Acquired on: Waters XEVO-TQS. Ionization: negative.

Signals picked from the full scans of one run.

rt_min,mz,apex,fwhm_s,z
4.63,469.505,6.3e7,11,-
4.63,633.884,6.3e7,11,-
4.63,633.948,6.0e7,11,-
4.63,387.504,5.9e7,13,-
4.63,469.633,5.6e7,11,-
4.63,469.569,5.6e7,11,-
4.63,470.017,5.5e7,11,-
4.63,634.012,5.2e7,11,-
4.63,223.172,5.2e7,13,-
4.63,469.761,5.1e7,11,-
4.63,222.980,5.0e7,16,-
4.63,387.632,5.0e7,11,-
4.63,223.108,5.0e7,13,-
4.63,387.760,4.9e7,11,-
4.63,469.889,4.8e7,11,-
4.63,222.916,4.8e7,16,-
4.63,223.044,4.8e7,16,-
4.63,469.953,4.7e7,11,-
4.63,387.696,4.6e7,11,-
4.63,387.888,4.5e7,11,-
4.63,222.724,4.5e7,16,-
4.63,222.852,4.5e7,16,-
4.63,387.824,4.4e7,11,-
4.63,305.436,4.4e7,18,-
4.63,470.081,4.4e7,11,-
4.63,388.144,4.4e7,11,-
4.63,469.697,4.3e7,11,-
4.63,470.145,4.3e7,11,-
4.63,387.952,4.3e7,13,-
4.63,469.825,4.3e7,11,-
4.63,388.080,4.2e7,11,-
4.63,140.393,4.2e7,18,-
4.63,634.268,4.0e7,11,-
4.63,222.788,3.8e7,16,-
4.63,552.272,3.8e7,11,-
4.63,470.209,3.5e7,11,-
4.63,222.660,3.4e7,16,-
4.63,141.417,3.4e7,18,-
4.63,470.273,3.4e7,11,-
4.63,223.237,3.4e7,16,-
